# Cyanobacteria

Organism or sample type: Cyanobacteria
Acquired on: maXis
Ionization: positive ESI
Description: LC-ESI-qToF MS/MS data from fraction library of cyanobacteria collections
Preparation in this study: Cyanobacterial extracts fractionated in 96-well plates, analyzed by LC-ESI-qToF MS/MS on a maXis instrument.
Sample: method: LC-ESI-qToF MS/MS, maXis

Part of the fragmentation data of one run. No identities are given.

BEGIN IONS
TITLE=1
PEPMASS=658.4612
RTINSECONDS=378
136.0741 8
196.1583 9
218.1124 8
229.1236 8
301.1722 100
302.1772 18
313.1708 9
320.2514 16
336.1618 8
354.2466 9
367.1890 8
380.2743 14
402.2599 20
403.2583 21
404.1142 14
477.3334 9
655.3010 12
655.3928 11
END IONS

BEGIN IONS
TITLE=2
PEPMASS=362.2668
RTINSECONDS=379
105.0693 75
122.0964 74
163.1488 46
179.1440 66
193.1235 46
193.1622 42
194.1648 29
204.1015 35
217.8774 36
219.1217 35
222.1636 93
258.1578 29
279.1906 62
280.1948 30
302.0706 29
317.2486 42
333.1364 35
360.2455 100
END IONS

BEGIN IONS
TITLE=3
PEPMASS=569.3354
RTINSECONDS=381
126.9503 8
171.0323 9
181.0275 10
197.0270 11
215.0271 7
279.1018 15
279.1950 17
297.1165 19
301.1762 25
313.1329 16
314.1332 8
315.1909 7
317.2079 100
327.1803 10
534.3208 9
537.3164 7
567.3329 18
569.3340 19
END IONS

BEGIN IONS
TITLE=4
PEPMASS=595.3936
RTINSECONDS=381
207.1374 5
279.1909 41
280.1922 14
301.1750 34
302.1779 7
308.1743 8
317.2116 8
336.2198 8
339.1905 75
340.1918 16
341.2004 14
342.1599 100
343.1657 25
344.1583 7
353.1856 6
354.2356 5
562.3269 6
581.3701 5
END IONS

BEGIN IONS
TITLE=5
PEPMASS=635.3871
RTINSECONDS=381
105.0704 4
122.0609 5
173.0193 5
301.1728 17
302.1782 7
317.2084 100
318.2134 25
320.1771 14
320.2580 12
339.1907 6
342.1613 38
344.1592 10
354.2468 5
362.2705 8
379.1827 6
380.2739 18
633.2739 5
633.3978 9
END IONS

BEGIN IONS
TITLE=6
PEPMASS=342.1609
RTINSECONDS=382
173.1354 1
295.1586 1
313.1706 1
342.1614 100
END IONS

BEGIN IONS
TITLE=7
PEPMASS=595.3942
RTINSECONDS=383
279.1935 26
280.1933 3
287.0758 3
301.1751 18
302.1797 7
308.1745 11
308.2129 3
309.1803 4
310.1730 6
311.1732 3
318.2096 3
339.1911 32
340.1936 10
341.1983 3
342.1598 100
343.1627 12
344.1554 7
593.3708 2
END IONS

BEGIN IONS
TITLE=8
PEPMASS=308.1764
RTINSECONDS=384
145.0299 2
171.0831 2
174.1583 2
179.0433 1
179.1472 1
189.0735 2
198.1902 2
211.0601 2
222.1669 2
227.0617 2
229.1297 2
263.1447 1
270.2825 2
287.1771 1
288.2067 1
289.1840 1
289.2178 2
308.1758 100
END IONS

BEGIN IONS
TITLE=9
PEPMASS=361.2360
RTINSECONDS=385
109.0655 12
121.1013 20
122.0933 18
163.1125 11
179.1419 17
183.1608 12
230.1292 13
233.1754 11
250.2174 26
274.1793 12
278.2114 32
279.1914 23
286.1934 48
328.2575 13
333.2163 11
339.8100 13
357.0092 12
361.2370 100
END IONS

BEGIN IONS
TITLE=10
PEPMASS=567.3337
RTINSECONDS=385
95.0871 4
135.1139 4
163.1123 9
250.2191 9
279.1008 5
279.1936 100
280.1932 27
286.1926 77
287.1932 4
308.1750 38
309.1788 14
310.1718 20
311.1741 5
342.1531 4
535.3161 4
565.3039 4
565.3669 3
567.3357 8
END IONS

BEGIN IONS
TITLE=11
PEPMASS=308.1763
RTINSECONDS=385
135.1263 1
157.0699 1
167.1415 1
174.0219 1
175.0210 1
177.1682 1
184.0420 1
189.0737 1
216.0365 1
263.1643 1
265.1148 1
274.2169 1
298.8040 1
306.0760 1
306.1317 1
306.1665 1
306.2480 1
308.1760 100
END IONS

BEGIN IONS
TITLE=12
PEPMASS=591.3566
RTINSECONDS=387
301.1770 2
308.1757 100
309.1790 10
310.1744 19
END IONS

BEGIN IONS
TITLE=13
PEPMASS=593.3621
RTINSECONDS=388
301.1733 5
302.1859 3
308.1753 100
309.1795 22
310.1731 24
311.1766 7
339.1911 5
342.1596 3
577.1367 2
591.3649 3
END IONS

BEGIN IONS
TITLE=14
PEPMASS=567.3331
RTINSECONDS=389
135.1138 6
143.0046 4
163.1235 5
169.0096 4
250.2130 11
271.1865 5
279.1936 100
280.1067 5
280.1647 4
280.1973 35
286.1914 21
308.1760 38
309.1799 10
310.1716 29
313.1289 6
460.2100 4
535.3146 8
567.3276 7
END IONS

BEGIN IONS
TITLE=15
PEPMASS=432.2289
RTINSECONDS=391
137.0579 1
159.0765 1
164.8974 1
190.1286 1
204.8350 1
205.0699 1
239.0686 1
244.1203 1
304.1948 1
306.1721 1
312.6674 2
336.1108 1
347.2153 3
355.1682 3
364.2249 3
388.2292 2
430.2339 1
432.2272 100
END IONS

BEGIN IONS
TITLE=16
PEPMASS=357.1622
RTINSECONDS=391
120.0806 8
171.1430 9
191.0664 15
192.0683 9
222.1626 9
228.0270 9
249.1099 13
265.2482 12
279.1920 100
280.1954 28
281.1377 8
302.2885 9
312.1292 9
326.2458 11
354.2396 14
355.1640 23
355.2394 25
357.1624 28
END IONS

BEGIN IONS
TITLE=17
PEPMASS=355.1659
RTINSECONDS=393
107.0114 6
109.1029 6
151.0390 6
164.0800 19
165.0866 6
200.0559 12
229.0640 6
248.1001 5
249.1082 22
250.1107 5
255.0775 6
279.1943 100
280.1954 13
280.2328 5
284.0814 7
311.1384 5
319.1871 12
355.1648 67
END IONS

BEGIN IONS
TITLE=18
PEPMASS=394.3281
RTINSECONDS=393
93.0709 18
113.0196 15
113.9218 15
159.0288 15
169.1051 17
180.0780 25
183.0938 18
216.1401 23
226.1560 22
226.2436 15
235.1284 27
266.0389 17
279.1858 27
279.2457 15
317.2076 18
379.2825 22
392.2632 17
394.3298 100
END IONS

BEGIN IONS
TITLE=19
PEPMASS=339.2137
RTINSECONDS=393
93.0670 36
115.0548 33
123.0783 42
141.0642 36
179.0486 36
180.0620 31
183.1276 33
188.1633 32
231.0982 36
239.1363 30
245.0943 31
247.2431 41
257.2887 30
261.0631 30
285.1367 31
325.1528 38
337.1821 100
339.2168 51
END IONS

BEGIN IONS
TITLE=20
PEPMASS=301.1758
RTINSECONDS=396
103.0139 8
108.0349 7
131.0846 9
136.0765 7
143.0855 7
157.1008 14
161.1265 7
161.1467 8
175.0736 9
175.1078 8
184.1752 8
189.1667 8
201.2081 10
207.1260 10
225.0389 7
266.2631 8
299.2685 9
301.1773 100
END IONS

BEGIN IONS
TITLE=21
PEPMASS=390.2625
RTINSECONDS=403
53.0399 7
107.0915 6
135.1146 7
136.0741 6
143.1402 6
159.0941 6
196.2169 6
216.1270 5
216.1563 7
227.0437 6
279.1903 18
310.1807 8
310.2082 7
310.8506 6
312.1889 6
328.1385 5
347.0315 6
390.2607 100
END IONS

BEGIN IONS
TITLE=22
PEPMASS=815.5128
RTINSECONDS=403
164.0678 10
205.1257 10
224.9284 9
329.1740 10
341.1945 11
343.2379 11
363.1803 10
396.0764 9
401.1627 9
419.1958 11
430.3447 10
457.2995 10
462.2955 11
520.3127 9
526.2770 10
553.1951 11
559.7446 10
815.5161 100
END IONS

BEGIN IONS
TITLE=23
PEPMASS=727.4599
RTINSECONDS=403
81.9104 11
151.1133 10
160.0923 8
240.0698 9
273.1892 8
286.1862 8
288.0884 9
366.1334 8
375.7045 10
390.2716 8
391.2666 8
408.2402 8
445.3283 8
563.3431 8
687.2598 9
721.8175 8
725.2867 9
727.4585 100
END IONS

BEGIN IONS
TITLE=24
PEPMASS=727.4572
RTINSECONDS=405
112.0812 5
117.0660 6
127.0714 5
189.1228 5
221.1180 6
289.1908 6
320.1373 6
341.1762 5
353.1239 5
357.1822 5
366.8384 5
390.2723 6
396.2587 5
409.2798 6
589.1219 5
641.3603 5
708.4109 5
727.4595 100
END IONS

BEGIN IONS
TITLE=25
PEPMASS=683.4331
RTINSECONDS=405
166.0573 7
171.0571 8
192.1594 11
203.0757 8
307.0968 8
316.1577 8
334.2890 8
364.2896 8
366.1640 13
368.2496 14
369.2515 8
413.1543 7
449.2641 7
566.9534 8
681.2831 8
681.3741 10
681.8495 7
683.4330 100
END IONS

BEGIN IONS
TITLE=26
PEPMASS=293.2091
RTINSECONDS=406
91.0524 5
105.0728 6
110.1093 7
123.1181 8
163.1107 5
165.1582 5
177.1230 5
179.1072 12
179.1435 6
209.0466 5
214.2148 7
231.2072 5
235.1734 5
248.1797 6
277.0981 5
291.1909 5
291.2285 6
293.2087 100
END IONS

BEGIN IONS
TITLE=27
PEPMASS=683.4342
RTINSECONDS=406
171.0545 5
234.1520 5
235.1948 4
243.1015 4
246.1178 5
287.0995 5
350.2871 5
364.1710 5
365.2609 7
368.2552 12
391.2036 6
399.1800 8
409.1992 4
411.3116 4
434.2056 4
547.1125 5
585.3743 5
683.4360 100
END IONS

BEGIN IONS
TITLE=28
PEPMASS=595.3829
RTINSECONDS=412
65.0529 2
95.0514 2
159.0867 3
243.1234 3
245.1541 3
271.1602 3
286.1494 3
321.1531 3
331.1850 4
334.2755 4
359.2326 3
387.7278 4
473.2032 3
509.2768 4
541.3924 3
575.2916 3
581.3558 3
595.3818 100
END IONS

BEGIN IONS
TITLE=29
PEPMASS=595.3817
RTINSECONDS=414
158.9989 4
160.9902 4
163.1108 3
171.1015 4
243.1172 9
249.1371 5
261.0827 5
263.1255 4
278.1960 3
280.2621 11
312.2870 9
334.4129 4
335.2760 4
359.2995 3
592.2761 4
593.2816 5
593.3175 6
595.3817 100
END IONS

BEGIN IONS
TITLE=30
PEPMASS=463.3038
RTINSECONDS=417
135.0522 5
155.0657 6
169.0845 5
174.0717 5
179.0008 10
205.1600 5
215.0867 8
224.0756 6
257.1324 5
293.1371 5
333.0348 5
350.1010 5
356.7235 5
377.1900 8
378.2049 7
393.1824 6
402.9987 5
463.3025 100
END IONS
